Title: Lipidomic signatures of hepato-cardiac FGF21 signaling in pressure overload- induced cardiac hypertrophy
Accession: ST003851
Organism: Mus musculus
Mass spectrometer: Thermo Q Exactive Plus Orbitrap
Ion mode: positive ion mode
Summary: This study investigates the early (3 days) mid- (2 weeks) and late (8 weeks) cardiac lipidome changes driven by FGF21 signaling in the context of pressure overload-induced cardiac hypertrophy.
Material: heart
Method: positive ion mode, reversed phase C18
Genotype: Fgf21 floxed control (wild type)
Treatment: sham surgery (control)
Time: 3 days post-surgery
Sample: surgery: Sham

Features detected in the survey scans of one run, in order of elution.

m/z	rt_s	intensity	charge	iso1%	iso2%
802.5363	346	5.3e5	-	-	-
838.6048	346	4.3e5	1	59	-
688.4905	346	2.1e5	1	39	-
828.5327	346	2.0e5	1	49	-
270.3147	346	8.9e4	-	-	-
719.5694	347	1.6e6	1	43	9
772.5277	347	1.3e5	-	-	-
890.6156	347	1.2e5	1	39	-
313.2728	347	1.1e5	-	-	-
747.5171	348	1.6e6	1	47	12
854.5653	348	1.1e6	1	54	-
890.6369	348	8.0e5	1	50	14
734.5783	348	2.6e5	1	45	25
810.5996	348	2.2e5	1	53	-
426.3203	348	2.0e5	-	-	-
195.1223	348	1.7e5	-	-	-
824.5785	348	1.7e5	1	44	-
180.1379	348	1.5e5	-	-	-
815.6088	348	1.3e5	-	-	-
870.5409	348	1.2e5	-	-	-
572.5242	348	8.6e4	-	-	-
812.5549	348	7.6e4	-	-	-
855.5491	348	7.4e4	-	-	-
720.4962	349	1.4e6	1	46	11
769.4991	349	6.4e5	1	51	10
792.5757	349	6.4e5	1	36	-
877.6243	349	2.3e5	1	29	-
848.6357	349	2.3e5	1	59	-
738.5425	349	2.1e5	1	40	-
851.6326	349	1.7e5	-	-	-
337.2727	349	1.5e5	-	-	-
835.6235	349	1.1e5	-	-	-
742.4786	349	7.4e4	-	-	-
1034.7964	350	4.4e5	1	67	27
814.5368	350	2.2e5	1	48	-
817.5939	350	1.9e5	-	-	-
562.5188	350	1.4e5	-	-	-
345.6031	350	1.2e5	-	-	-
302.3045	350	8.7e4	-	-	-
752.5588	350	8.1e4	-	-	-
846.5986	351	3.7e5	1	61	-
841.5527	351	2.3e5	-	-	-
625.5869	351	1.0e5	-	-	-
526.2919	351	8.8e4	-	-	-
182.1648	351	8.1e4	-	-	-
288.1797	351	7.7e4	-	-	-
517.9018	352	1.1e6	2	71	-
778.5377	352	7.6e5	1	41	-
195.1223	352	1.6e5	-	-	-
274.1641	352	9.1e4	-	-	-
496.4198	352	8.6e4	-	-	-
613.5183	353	6.2e5	1	42	10
866.5890	353	1.8e5	1	59	-
873.5462	353	1.5e5	1	60	-
345.9377	353	7.6e4	-	-	-
890.5742	354	3.2e5	1	52	-
627.5343	354	1.9e5	1	53	-
904.5900	354	1.3e5	-	-	-
872.6268	354	1.3e5	1	57	-
171.1852	355	1.2e6	-	-	-
787.0633	355	5.4e5	2	113	-
718.5379	355	4.0e5	1	48	-
761.5876	355	1.1e5	-	-	-
772.4889	355	9.2e4	-	-	-
796.5469	355	9.0e4	-	-	-
525.0451	355	7.1e5	3	110	-
394.0352	355	2.1e5	2	57	-
394.2861	355	1.6e5	-	-	-
152.1067	355	1.5e5	-	-	-
837.5591	355	1.4e5	-	-	-
852.6097	355	1.4e5	1	60	-
556.4413	355	7.5e4	-	-	-
1004.7589	356	7.7e4	1	64	-
820.5238	357	4.1e5	1	45	-
760.5852	357	2.4e5	-	-	-
790.5570	357	2.2e5	1	45	-
760.5646	357	1.9e5	1	46	-
811.5292	357	1.8e5	-	-	-
885.4925	357	1.4e5	1	49	-
805.0500	357	1.2e5	-	-	-
195.7660	357	9.3e4	-	-	-
1202.3091	357	8.9e4	-	-	-
269.2104	357	8.2e4	-	-	-
639.5346	357	7.8e4	-	-	-
300.1437	357	7.6e4	-	-	-
374.3408	357	7.4e4	-	-	-
840.6210	358	1.7e6	1	50	16
826.6066	358	2.9e5	1	52	14
836.5565	358	2.3e5	-	-	-
742.5748	358	2.0e5	1	41	-
838.5361	358	1.3e5	1	61	-
915.6775	358	1.3e5	1	59	-
801.5395	358	8.4e4	-	-	-
211.1324	358	8.4e4	-	-	-
714.5068	359	7.1e5	1	42	11
171.1488	359	5.6e5	-	-	-
426.3204	359	2.6e5	2	60	-
721.5716	359	1.4e5	-	-	-
872.5383	359	1.1e5	-	-	-
286.3096	359	1.0e5	-	-	-
402.2841	359	7.8e4	-	-	-
169.1696	360	1.1e6	-	-	-
851.6337	360	4.3e5	1	51	-
850.5932	360	1.2e5	-	-	-
554.4772	360	9.5e4	-	-	-
746.5122	361	1.3e6	-	-	-
844.5831	361	4.9e5	1	59	-
164.1431	361	4.4e5	-	-	-
765.5613	361	2.1e5	-	-	-
889.5282	361	1.1e5	1	60	-
176.1278	361	9.7e4	-	-	-
848.5767	361	8.0e4	1	51	-
158.1536	363	1.4e5	-	-	-
768.4960	363	9.5e4	-	-	-
751.5835	363	1.7e6	1	47	12
788.5579	363	1.5e6	1	54	-
376.2943	363	7.7e5	2	50	-
786.5041	363	5.0e5	1	51	-
836.5192	363	2.7e5	1	47	-
214.2273	363	1.4e5	-	-	-
208.1328	363	9.7e4	-	-	-
366.2477	363	8.3e4	-	-	-
760.4895	366	1.7e5	1	40	-
908.6158	366	1.6e5	1	65	-
353.2916	367	4.5e5	2	35	-
589.5186	367	1.8e5	1	46	-
777.6125	367	1.2e5	1	47	-
364.2320	367	1.1e5	-	-	-
420.2583	367	7.7e4	-	-	-
228.1953	368	1.3e5	-	-	-
388.2684	368	1.1e5	-	-	-
388.2109	368	7.7e4	-	-	-
186.0577	369	6.0e5	-	-	-
798.5039	369	2.3e5	1	54	-
572.4361	369	1.3e5	-	-	-
460.2681	369	1.3e5	-	-	-
156.1380	369	9.5e4	-	-	-
320.2059	369	9.4e4	-	-	-
334.2214	369	8.5e4	-	-	-
516.3314	369	7.5e4	-	-	-
344.2269	370	1.8e5	-	-	-
178.1223	370	1.7e5	-	-	-
346.3095	370	1.5e5	-	-	-
300.2008	370	1.4e5	-	-	-
167.1176	370	1.2e5	-	-	-
346.2215	370	1.1e5	-	-	-
718.5832	370	1.1e5	-	-	-
960.7330	370	1.1e5	-	-	-
348.2372	370	1.1e5	-	-	-
874.6415	370	1.1e5	1	53	-
474.2840	370	1.1e5	-	-	-
360.2372	370	1.1e5	-	-	-
418.2789	370	1.0e5	-	-	-
362.2163	370	1.0e5	-	-	-
839.5737	370	9.8e4	-	-	-
226.1796	370	9.3e4	-	-	-
570.4568	370	9.1e4	-	-	-
378.2477	370	8.7e4	-	-	-
834.5002	370	8.5e4	-	-	-
392.2633	370	8.3e4	-	-	-
601.5186	371	9.3e5	1	47	-
740.5592	371	8.1e5	1	49	-
812.5189	371	7.2e5	1	54	-
893.6366	371	4.7e5	-	-	-
194.1172	371	4.0e5	-	-	-
563.5029	371	2.9e5	-	-	-
714.5429	371	2.5e5	-	-	-
649.5187	371	2.5e5	-	-	-
877.6419	371	1.9e5	1	72	-
339.2885	371	1.6e5	-	-	-
173.2009	371	1.5e5	-	-	-
185.9830	371	1.2e5	-	-	-
463.9912	371	1.2e5	-	-	-
841.5703	371	1.1e5	-	-	-
802.6083	371	9.9e4	-	-	-
772.5846	371	9.3e4	-	-	-
432.2947	371	9.3e4	-	-	-
229.2270	371	9.3e4	-	-	-
242.2584	371	8.6e4	-	-	-
416.3726	371	8.4e4	-	-	-
904.5839	371	8.1e4	-	-	-
385.2727	372	1.7e6	1	21	-
184.0728	372	1.5e6	-	-	-
746.5124	372	1.5e6	1	53	-
766.5744	372	1.3e6	1	39	-
584.2972	372	1.2e6	1	31	-
823.5577	372	1.0e6	-	-	-
566.2872	372	8.3e5	-	-	-
851.5897	372	4.1e5	-	-	-
695.4841	372	3.9e5	2	81	-
762.5070	372	3.8e5	1	54	-
865.6039	372	3.8e5	-	-	-
810.5255	372	2.3e5	-	-	-
627.5347	372	2.0e5	-	-	-
752.5439	372	1.4e5	-	-	-
836.5393	372	1.4e5	-	-	-
820.5812	374	2.0e6	1	42	-
725.5564	374	1.2e6	-	-	-
525.0445	376	6.2e5	-	-	-
201.7631	377	1.2e6	-	-	-
791.5785	379	1.5e6	-	-	-
805.5755	379	1.1e6	-	-	-
911.5603	379	1.0e6	-	-	-
928.5652	379	7.3e5	-	-	-
716.5583	379	7.1e5	-	-	-
226.1194	379	3.7e5	-	-	-
188.1078	379	3.3e5	-	-	-
202.0164	380	5.4e5	-	-	-
560.9013	380	4.7e5	2	69	-
805.8080	381	9.6e5	2	100	-
201.5145	381	4.3e5	-	-	-
807.3106	382	1.6e6	-	-	-
764.5565	382	1.5e6	1	63	-
805.8184	382	9.5e5	2	101	-
810.5579	384	5.1e5	-	-	-
425.6545	384	4.7e5	-	-	-
820.5833	385	8.7e5	-	-	-
566.2872	386	3.1e5	-	-	-
637.4779	387	4.0e5	2	87	-
719.5409	387	2.6e5	-	-	-
486.5025	387	1.7e5	-	-	-
585.3013	387	1.2e5	-	-	-
238.2272	387	1.0e5	-	-	-
171.1488	388	6.0e5	-	-	-
817.5901	388	6.0e5	-	-	-
718.5170	388	4.8e5	-	-	-
167.1539	389	1.2e6	-	-	-
791.5419	389	4.5e5	-	-	-
161.1070	389	1.4e5	-	-	-
577.5180	390	4.2e5	1	47	-
204.9771	390	2.2e5	-	-	-
313.2730	390	1.4e5	-	-	-
172.1885	390	1.4e5	-	-	-
283.1743	390	1.3e5	-	-	-
328.1960	390	9.3e4	-	-	-
205.0979	390	8.0e4	-	-	-
815.5396	391	2.3e5	-	-	-
274.2731	391	2.3e5	-	-	-
396.3311	391	1.2e5	-	-	-
185.9830	391	1.0e5	-	-	-
424.3623	391	1.0e5	-	-	-
156.1380	391	8.5e4	-	-	-
204.8546	392	4.0e5	-	-	-
204.8521	392	2.3e5	-	-	-
204.9828	392	1.8e5	-	-	-
776.5581	392	1.8e5	-	-	-
842.6036	392	1.7e5	-	-	-
796.5779	392	1.6e5	-	-	-
205.1053	392	1.1e5	-	-	-
204.9745	392	1.1e5	-	-	-
205.1034	392	1.0e5	-	-	-
208.2679	392	8.8e4	-	-	-
854.5634	393	1.6e6	1	63	16
171.1851	393	1.0e6	-	-	-
828.5298	393	4.8e5	1	62	-
805.5582	393	1.8e5	-	-	-
178.1587	393	1.7e5	-	-	-
208.2705	393	1.6e5	-	-	-
788.5591	393	1.5e5	-	-	-
840.5526	394	6.6e5	1	53	-
752.5207	394	3.4e5	-	-	-
812.5435	394	1.5e5	-	-	-
690.5441	394	1.5e5	-	-	-
399.2498	394	1.5e5	-	-	-
892.6451	394	1.4e5	-	-	-
482.4041	394	1.4e5	-	-	-
526.4305	394	1.1e5	-	-	-
167.1176	394	8.8e4	-	-	-
169.1695	395	9.2e5	-	-	-
923.6486	395	4.5e5	1	74	-
734.5706	395	3.0e5	-	-	-
876.6214	395	1.6e5	-	-	-
854.5420	395	1.4e5	-	-	-
178.1223	395	1.2e5	-	-	-
389.3961	395	1.1e5	-	-	-
394.3518	395	7.5e4	-	-	-
153.1383	396	2.1e5	-	-	-
937.6650	396	2.0e5	-	-	-
152.0703	396	1.1e5	-	-	-
290.1590	396	8.1e4	-	-	-
651.5341	397	1.9e6	1	46	14
659.4914	397	1.2e6	2	73	-
171.1852	397	1.2e6	-	-	-
890.6380	397	1.0e6	1	48	-
792.5895	397	9.8e5	-	-	-
774.5432	397	5.6e5	1	52	-
846.5623	397	4.9e5	1	37	-
439.9960	397	4.4e5	3	74	-
816.5534	397	3.4e5	1	69	-
817.5930	397	2.0e5	-	-	-
793.7210	397	1.6e5	-	-	-
672.4966	397	1.6e5	-	-	-
344.2270	397	1.5e5	-	-	-
388.2532	397	1.4e5	-	-	-
702.5066	397	1.3e5	-	-	-
173.2009	397	1.2e5	-	-	-
706.5846	397	1.1e5	-	-	-
616.4627	397	9.9e4	-	-	-
858.5226	399	6.8e5	1	66	-
334.3368	399	2.0e5	-	-	-
1317.9746	399	1.9e5	1	103	-
810.5591	399	1.7e5	-	-	-
168.1573	399	1.7e5	-	-	-
741.5265	399	1.5e5	-	-	-
195.1222	399	1.5e5	-	-	-
158.1536	399	1.2e5	-	-	-
305.3024	399	1.1e5	-	-	-
865.6246	400	8.8e5	-	-	-
862.5574	400	2.8e5	-	-	-
864.6010	400	2.5e5	1	50	-
162.0757	400	2.1e5	-	-	-
240.2428	400	1.5e5	-	-	-
300.2008	400	1.4e5	-	-	-
169.0856	400	1.3e5	-	-	-
362.3683	400	1.3e5	-	-	-
222.1484	400	7.8e4	-	-	-
169.1696	401	1.0e6	1	12	-
911.5745	401	9.1e5	1	52	-
830.5503	401	6.2e5	1	46	-
186.0577	401	4.2e5	-	-	-
850.6051	401	4.0e5	1	51	-
194.1172	401	4.0e5	-	-	-
790.6055	401	2.6e5	-	-	-
792.7146	401	2.1e5	-	-	-
212.2117	401	2.0e5	-	-	-
589.5181	401	1.9e5	-	-	-
1464.0969	401	1.6e5	-	-	-
346.2216	401	1.1e5	-	-	-
290.2682	401	1.1e5	-	-	-
222.1120	401	9.8e4	-	-	-
746.5607	401	8.6e4	-	-	-
224.1276	403	1.8e6	1	14	-
818.6038	403	1.1e6	1	53	18
932.6212	403	1.0e6	1	68	-
795.5732	403	7.7e5	-	-	-
884.6149	403	7.6e5	1	62	-
946.6367	403	6.5e5	-	-	-
909.5454	403	6.3e5	-	-	-
804.5911	403	6.2e5	1	72	-
752.5590	403	5.8e5	-	-	-
988.6835	403	4.4e5	-	-	-
740.5576	403	2.9e5	-	-	-
911.5505	403	2.4e5	-	-	-
279.1584	403	2.1e5	-	-	-
226.1796	403	1.2e5	-	-	-
341.3042	405	9.7e5	-	-	-
796.5835	405	6.9e5	1	46	-
645.5447	405	6.7e5	-	-	-
974.6675	405	4.8e5	1	50	-
583.3236	405	4.6e5	-	-	-
704.5266	405	4.4e5	-	-	-
603.2922	405	4.4e5	-	-	-
778.5379	405	4.3e5	1	48	-
361.2728	405	3.4e5	-	-	-
1496.0647	405	3.0e5	1	86	-
338.3407	405	2.1e5	-	-	-
368.4242	405	1.9e5	-	-	-
738.5800	405	1.7e5	-	-	-
840.5730	407	8.0e5	1	52	-
783.2856	407	3.6e5	-	-	-
605.0972	407	2.7e5	-	-	-
851.6253	409	1.7e6	1	56	22
840.6210	409	1.3e6	1	43	-
913.5782	409	1.2e6	1	48	-
193.3662	409	9.9e5	-	-	-
786.5025	409	7.8e5	-	-	-
195.7667	409	7.5e5	-	-	-
193.4893	409	6.1e5	-	-	-
193.4936	409	4.8e5	-	-	-
195.7642	409	4.4e5	-	-	-
624.4843	409	4.3e5	-	-	-
805.5547	409	4.1e5	-	-	-
879.6560	409	4.1e5	-	-	-
193.4870	409	3.4e5	-	-	-
191.2553	409	3.3e5	-	-	-
193.6157	409	2.5e5	-	-	-
865.6417	411	1.1e6	-	-	-
193.3636	411	5.9e5	-	-	-
623.4847	411	4.6e5	-	-	-
193.4912	411	3.8e5	-	-	-
658.5403	411	3.6e5	-	-	-
930.5824	411	3.1e5	-	-	-
794.5957	411	2.3e5	-	-	-
193.6167	411	1.9e5	-	-	-
866.6232	412	8.9e5	-	-	-
781.8482	412	3.5e5	-	-	-
514.5338	412	1.4e5	-	-	-
804.5507	413	8.3e5	-	-	-
196.5221	413	2.5e5	-	-	-
757.5579	413	2.2e5	-	-	-
760.5280	414	2.0e6	1	46	13
167.1539	414	1.3e6	1	18	-
623.4737	414	6.5e5	1	62	28
198.8537	414	4.6e5	-	-	-
818.5655	414	4.4e5	-	-	-
850.5588	414	4.1e5	-	-	-
198.9758	414	2.9e5	-	-	-
198.8514	414	2.7e5	-	-	-
198.9820	414	2.1e5	-	-	-
768.5915	416	1.1e6	1	52	-
